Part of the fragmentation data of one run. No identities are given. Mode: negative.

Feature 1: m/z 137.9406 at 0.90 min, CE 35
137.940 276
111.937 999

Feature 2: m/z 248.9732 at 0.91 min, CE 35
248.973 999
235.195 5
222.104 6
205.159 11
169.065 79
135.945 10
91.907 5
79.957 8
59.989 6

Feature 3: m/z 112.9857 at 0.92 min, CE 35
68.995 999

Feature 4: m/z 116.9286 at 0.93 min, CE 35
100.926 999

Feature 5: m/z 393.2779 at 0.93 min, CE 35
312.171 45
311.168 999
183.012 107
96.960 46

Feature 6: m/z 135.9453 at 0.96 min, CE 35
135.945 280
109.942 999

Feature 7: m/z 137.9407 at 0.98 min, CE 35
137.940 285
111.937 999
108.021 220

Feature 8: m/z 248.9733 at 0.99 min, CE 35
248.973 999
220.019 16
169.065 49
80.965 20
79.957 373

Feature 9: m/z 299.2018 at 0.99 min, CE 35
299.201 999
199.023 29
186.015 114
185.017 95
185.008 666
184.015 104
183.012 42
98.955 58
79.957 127

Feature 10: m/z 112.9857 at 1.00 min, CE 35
68.996 999

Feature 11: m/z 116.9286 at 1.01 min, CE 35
116.928 889
99.925 999

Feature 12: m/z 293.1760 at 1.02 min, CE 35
293.176 80
236.105 672
221.154 999
220.146 502
205.123 54
193.159 61
192.115 102
177.092 48
71.014 45

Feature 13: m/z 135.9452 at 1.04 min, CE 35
135.945 288
109.942 999

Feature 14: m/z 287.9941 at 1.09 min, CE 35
228.974 82
204.973 85
60.017 127
59.014 999

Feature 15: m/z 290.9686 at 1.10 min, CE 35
142.944 68
61.988 999
59.013 87

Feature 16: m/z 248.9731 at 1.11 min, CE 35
248.973 999
199.006 14
178.983 29
154.990 29
93.034 330
80.965 15
79.957 171
61.988 31
59.014 15

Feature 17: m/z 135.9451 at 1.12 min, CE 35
135.945 264
109.942 999

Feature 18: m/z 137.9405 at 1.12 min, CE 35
137.940 262
111.937 999
108.021 97

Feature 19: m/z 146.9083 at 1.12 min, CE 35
146.908 356
99.926 57
61.988 230
57.975 999

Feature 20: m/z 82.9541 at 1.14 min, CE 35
82.954 999
66.959 233
50.964 29

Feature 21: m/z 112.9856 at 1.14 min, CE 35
68.995 999

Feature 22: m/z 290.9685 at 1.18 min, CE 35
142.944 67
61.988 999
59.014 90

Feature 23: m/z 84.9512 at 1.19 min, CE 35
84.951 999
68.956 237
57.993 23
52.961 25

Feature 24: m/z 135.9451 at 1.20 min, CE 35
135.945 289
109.942 999

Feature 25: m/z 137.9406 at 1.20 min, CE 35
137.940 266
111.937 999

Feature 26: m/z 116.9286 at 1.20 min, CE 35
101.924 68
100.926 999

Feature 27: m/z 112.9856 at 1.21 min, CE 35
68.995 999

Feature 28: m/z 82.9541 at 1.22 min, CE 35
82.954 999
66.959 276
50.964 30

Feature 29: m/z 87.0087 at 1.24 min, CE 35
87.008 999
61.927 92

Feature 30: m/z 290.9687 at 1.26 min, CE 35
142.944 69
61.988 999
59.014 85

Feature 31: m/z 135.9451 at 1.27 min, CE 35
135.945 260
109.942 999

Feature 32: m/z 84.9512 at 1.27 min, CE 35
84.951 999
68.956 244
57.993 19
52.961 31

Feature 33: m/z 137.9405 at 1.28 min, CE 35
137.940 276
111.937 999

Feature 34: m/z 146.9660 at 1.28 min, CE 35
61.988 999

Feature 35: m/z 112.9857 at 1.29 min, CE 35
68.995 999

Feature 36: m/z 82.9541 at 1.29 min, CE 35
82.954 999
66.959 264
50.964 31

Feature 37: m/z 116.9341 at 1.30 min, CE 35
99.925 999

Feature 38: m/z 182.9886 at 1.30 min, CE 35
115.920 74
112.985 837
68.995 999
61.988 460
59.014 90

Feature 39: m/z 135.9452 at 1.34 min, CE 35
135.945 290
109.942 999

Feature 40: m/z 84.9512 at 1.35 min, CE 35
84.951 999
78.934 13
71.882 13
68.956 260
57.993 39
52.962 11
52.961 26

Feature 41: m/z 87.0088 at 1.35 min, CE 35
87.008 999
78.744 133
72.707 141
63.773 180
61.508 139

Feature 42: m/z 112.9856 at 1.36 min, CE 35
68.995 999

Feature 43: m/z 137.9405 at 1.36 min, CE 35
137.940 276
111.937 999

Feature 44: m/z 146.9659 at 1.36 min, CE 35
61.988 999

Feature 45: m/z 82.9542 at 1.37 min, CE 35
82.954 999
68.001 16
66.959 226
50.964 29

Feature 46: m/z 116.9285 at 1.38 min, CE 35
100.926 999

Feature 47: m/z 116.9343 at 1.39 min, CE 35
99.925 999

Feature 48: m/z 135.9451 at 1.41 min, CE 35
135.945 284
109.942 999

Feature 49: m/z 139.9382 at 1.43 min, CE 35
139.938 262
113.935 999

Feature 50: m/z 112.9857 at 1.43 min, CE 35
68.995 999

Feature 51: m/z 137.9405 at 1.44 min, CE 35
137.940 279
111.937 999

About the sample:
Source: Homo sapiens
Instrument: Thermo Orbitrap Fusion Lumos Tribrid
Preparation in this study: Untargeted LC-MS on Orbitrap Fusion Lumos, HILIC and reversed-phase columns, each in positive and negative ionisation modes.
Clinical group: leukemia
Material: pre-infusion CD19 CAR-T cells
Method: HILIC negative mode
Sample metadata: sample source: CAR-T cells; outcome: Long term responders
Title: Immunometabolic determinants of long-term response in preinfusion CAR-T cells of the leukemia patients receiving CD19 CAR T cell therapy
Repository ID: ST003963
